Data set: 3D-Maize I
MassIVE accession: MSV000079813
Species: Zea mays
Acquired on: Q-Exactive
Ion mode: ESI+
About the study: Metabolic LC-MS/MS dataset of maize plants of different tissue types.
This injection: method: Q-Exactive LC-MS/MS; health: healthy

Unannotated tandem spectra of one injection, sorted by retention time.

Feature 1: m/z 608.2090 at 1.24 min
| m/e | Abundance |
| --- | --- |
| 354.156 | 208 |
| 290.766 | 210 |
| 206.101 | 276 |
| 205.097 | 4316 |
| 189.077 | 1274 |
| 188.071 | 9999 |
| 163.157 | 204 |
| 146.062 | 2057 |

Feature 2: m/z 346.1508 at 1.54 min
| m/e | Abundance |
| --- | --- |
| 167.073 | 1199 |
| 166.051 | 1151 |
| 149.062 | 3750 |
| 149.044 | 1124 |
| 148.041 | 3755 |
| 145.050 | 5537 |
| 127.041 | 4711 |
| 107.050 | 8461 |
| 97.030 | 3166 |
| 85.030 | 9999 |

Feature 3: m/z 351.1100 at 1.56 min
| m/e | Abundance |
| --- | --- |
| 351.106 | 9999 |
| 287.054 | 1972 |
| 271.112 | 1094 |
| 249.076 | 1738 |
| 188.034 | 396 |
| 177.057 | 995 |
| 163.040 | 505 |
| 147.045 | 486 |
| 111.045 | 864 |
| 84.082 | 831 |

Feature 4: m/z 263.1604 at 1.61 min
| m/e | Abundance |
| --- | --- |
| 248.131 | 737 |
| 224.058 | 725 |
| 196.061 | 1780 |
| 177.055 | 6318 |
| 172.097 | 1380 |
| 159.087 | 918 |
| 158.081 | 9999 |
| 145.030 | 951 |
| 87.046 | 1594 |
| 86.061 | 442 |

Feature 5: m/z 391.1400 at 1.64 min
| m/e | Abundance |
| --- | --- |
| 231.011 | 2164 |
| 212.055 | 2424 |
| 195.048 | 1176 |
| 194.045 | 9999 |
| 177.055 | 1308 |
| 167.053 | 928 |
| 166.050 | 9193 |
| 163.039 | 1767 |
| 149.023 | 6430 |
| 145.028 | 771 |

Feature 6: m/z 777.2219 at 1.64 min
| m/e | Abundance |
| --- | --- |
| 242.066 | 2651 |
| 225.063 | 1227 |
| 224.055 | 9999 |
| 212.056 | 3481 |
| 196.061 | 6601 |
| 195.051 | 994 |
| 194.045 | 9779 |
| 181.037 | 1019 |
| 178.050 | 1312 |
| 166.050 | 7709 |

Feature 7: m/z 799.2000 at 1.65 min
| m/e | Abundance |
| --- | --- |
| 427.104 | 2475 |
| 426.100 | 9999 |
| 396.093 | 1705 |
| 266.987 | 327 |
| 232.054 | 468 |
| 231.048 | 4221 |
| 209.987 | 727 |
| 203.056 | 1527 |
| 191.058 | 818 |
| 185.042 | 6777 |

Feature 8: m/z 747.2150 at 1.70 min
| m/e | Abundance |
| --- | --- |
| 377.085 | 892 |
| 231.011 | 598 |
| 224.055 | 565 |
| 212.055 | 3681 |
| 196.061 | 900 |
| 195.048 | 1066 |
| 194.045 | 9999 |
| 178.050 | 1379 |
| 167.053 | 848 |
| 166.050 | 8935 |

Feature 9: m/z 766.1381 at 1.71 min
| m/e | Abundance |
| --- | --- |
| 397.095 | 2438 |
| 396.090 | 9257 |
| 231.047 | 5737 |
| 212.058 | 1938 |
| 203.053 | 1930 |
| 194.045 | 3183 |
| 185.042 | 9999 |
| 167.055 | 1348 |
| 166.050 | 3381 |
| 163.041 | 1255 |

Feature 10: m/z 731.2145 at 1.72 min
| m/e | Abundance |
| --- | --- |
| 377.085 | 2436 |
| 224.055 | 1130 |
| 212.058 | 793 |
| 196.060 | 3503 |
| 194.045 | 1994 |
| 179.053 | 1102 |
| 178.050 | 9999 |
| 166.050 | 2001 |
| 150.055 | 1102 |
| 148.039 | 864 |

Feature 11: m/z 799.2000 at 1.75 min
| m/e | Abundance |
| --- | --- |
| 427.104 | 1802 |
| 426.100 | 9999 |
| 396.091 | 1424 |
| 291.995 | 584 |
| 231.048 | 3454 |
| 209.988 | 526 |
| 203.056 | 1374 |
| 191.056 | 1055 |
| 185.042 | 5566 |
| 166.052 | 534 |

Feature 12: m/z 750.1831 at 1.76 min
| m/e | Abundance |
| --- | --- |
| 397.095 | 2030 |
| 396.090 | 9530 |
| 380.095 | 1833 |
| 377.084 | 1897 |
| 231.047 | 6718 |
| 212.059 | 774 |
| 203.053 | 1579 |
| 194.048 | 1586 |
| 185.042 | 9999 |
| 166.052 | 1847 |

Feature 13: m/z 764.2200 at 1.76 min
| m/e | Abundance |
| --- | --- |
| 410.106 | 769 |
| 396.090 | 3759 |
| 231.051 | 2489 |
| 213.059 | 790 |
| 212.055 | 6806 |
| 195.049 | 1368 |
| 194.045 | 9999 |
| 185.042 | 3515 |
| 167.053 | 787 |
| 166.050 | 9564 |

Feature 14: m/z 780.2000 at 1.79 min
| m/e | Abundance |
| --- | --- |
| 427.105 | 1960 |
| 426.100 | 9999 |
| 231.051 | 2732 |
| 224.056 | 1297 |
| 203.056 | 1366 |
| 194.048 | 1228 |
| 191.056 | 1192 |
| 185.042 | 5644 |
| 166.050 | 1612 |
| 163.041 | 1015 |

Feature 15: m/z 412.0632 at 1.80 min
| m/e | Abundance |
| --- | --- |
| 239.032 | 554 |
| 186.048 | 449 |
| 185.042 | 4721 |
| 177.055 | 9999 |
| 176.074 | 453 |
| 176.033 | 909 |
| 164.020 | 2658 |
| 163.041 | 727 |
| 145.028 | 2971 |
| 85.029 | 627 |

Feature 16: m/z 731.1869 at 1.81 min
| m/e | Abundance |
| --- | --- |
| 378.088 | 2285 |
| 377.084 | 9999 |
| 215.053 | 663 |
| 212.055 | 419 |
| 196.060 | 1537 |
| 194.045 | 1177 |
| 179.053 | 687 |
| 178.050 | 5991 |
| 166.050 | 1050 |
| 150.055 | 639 |

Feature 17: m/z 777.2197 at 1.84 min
| m/e | Abundance |
| --- | --- |
| 242.066 | 2514 |
| 225.059 | 1297 |
| 224.055 | 9999 |
| 212.055 | 3374 |
| 196.060 | 5727 |
| 195.048 | 991 |
| 194.045 | 9115 |
| 181.037 | 997 |
| 167.053 | 735 |
| 166.050 | 7685 |

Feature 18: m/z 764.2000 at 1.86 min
| m/e | Abundance |
| --- | --- |
| 397.094 | 795 |
| 396.090 | 4719 |
| 231.047 | 3098 |
| 212.055 | 5947 |
| 203.052 | 846 |
| 195.051 | 1085 |
| 194.045 | 9999 |
| 185.042 | 4821 |
| 167.054 | 969 |
| 166.050 | 9799 |

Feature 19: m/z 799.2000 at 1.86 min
| m/e | Abundance |
| --- | --- |
| 427.104 | 2303 |
| 427.022 | 550 |
| 426.101 | 9999 |
| 396.090 | 1849 |
| 266.983 | 602 |
| 231.047 | 4401 |
| 209.985 | 754 |
| 203.052 | 1387 |
| 191.055 | 1219 |
| 185.042 | 6694 |

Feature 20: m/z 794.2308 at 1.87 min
| m/e | Abundance |
| --- | --- |
| 426.100 | 2024 |
| 242.066 | 5585 |
| 225.059 | 1377 |
| 224.055 | 9999 |
| 212.055 | 1235 |
| 196.060 | 6049 |
| 194.045 | 2068 |
| 185.042 | 1020 |
| 181.037 | 982 |
| 166.050 | 1454 |

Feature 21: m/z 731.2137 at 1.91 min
| m/e | Abundance |
| --- | --- |
| 212.055 | 699 |
| 197.064 | 421 |
| 196.060 | 3152 |
| 194.045 | 1959 |
| 179.053 | 999 |
| 178.050 | 9999 |
| 178.028 | 353 |
| 167.055 | 214 |
| 166.050 | 1631 |
| 150.055 | 928 |

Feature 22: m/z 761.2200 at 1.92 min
| m/e | Abundance |
| --- | --- |
| 226.071 | 1033 |
| 224.055 | 2098 |
| 212.055 | 737 |
| 208.060 | 5615 |
| 196.060 | 3481 |
| 194.045 | 1712 |
| 179.053 | 997 |
| 178.050 | 9999 |
| 166.050 | 1471 |
| 150.057 | 1133 |

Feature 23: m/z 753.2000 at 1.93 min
| m/e | Abundance |
| --- | --- |
| 396.091 | 660 |
| 381.099 | 1930 |
| 380.095 | 9999 |
| 380.027 | 323 |
| 231.051 | 421 |
| 218.043 | 866 |
| 185.042 | 1161 |

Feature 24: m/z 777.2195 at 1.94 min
| m/e | Abundance |
| --- | --- |
| 242.066 | 2634 |
| 225.059 | 1337 |
| 224.055 | 9999 |
| 212.055 | 3757 |
| 196.060 | 6762 |
| 195.048 | 1169 |
| 194.045 | 9999 |
| 181.037 | 1234 |
| 178.050 | 1001 |
| 166.050 | 8788 |

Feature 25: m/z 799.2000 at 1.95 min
| m/e | Abundance |
| --- | --- |
| 427.104 | 2273 |
| 426.100 | 9999 |
| 396.091 | 1616 |
| 266.982 | 662 |
| 231.047 | 4863 |
| 203.053 | 1709 |
| 191.055 | 1540 |
| 186.049 | 530 |
| 185.042 | 8290 |
| 166.052 | 564 |

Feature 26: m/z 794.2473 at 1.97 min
| m/e | Abundance |
| --- | --- |
| 422.106 | 1721 |
| 242.066 | 5214 |
| 225.059 | 1310 |
| 224.055 | 9999 |
| 212.055 | 1022 |
| 197.064 | 705 |
| 196.060 | 6220 |
| 194.045 | 1831 |
| 181.037 | 1128 |
| 166.050 | 1615 |

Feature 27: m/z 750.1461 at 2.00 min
| m/e | Abundance |
| --- | --- |
| 396.091 | 9696 |
| 231.048 | 6489 |
| 212.055 | 2228 |
| 196.063 | 2055 |
| 195.048 | 2085 |
| 194.045 | 5263 |
| 185.042 | 9999 |
| 179.053 | 2190 |
| 178.050 | 5053 |
| 166.050 | 6000 |

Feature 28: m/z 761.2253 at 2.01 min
| m/e | Abundance |
| --- | --- |
| 226.071 | 1282 |
| 224.055 | 1885 |
| 209.064 | 832 |
| 208.060 | 6703 |
| 196.060 | 3779 |
| 194.045 | 1570 |
| 179.053 | 1167 |
| 178.050 | 9999 |
| 166.050 | 1344 |
| 150.055 | 924 |

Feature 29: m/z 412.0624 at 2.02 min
| m/e | Abundance |
| --- | --- |
| 412.067 | 2170 |
| 395.070 | 507 |
| 259.046 | 537 |
| 254.037 | 343 |
| 249.059 | 1004 |
| 186.048 | 422 |
| 185.042 | 9999 |
| 177.056 | 1000 |
| 176.073 | 373 |
| 176.032 | 3403 |

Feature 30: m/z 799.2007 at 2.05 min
| m/e | Abundance |
| --- | --- |
| 427.104 | 2156 |
| 426.100 | 9999 |
| 396.090 | 1445 |
| 232.051 | 439 |
| 231.047 | 4772 |
| 218.042 | 345 |
| 203.053 | 1821 |
| 191.055 | 1438 |
| 186.046 | 543 |
| 185.042 | 8090 |
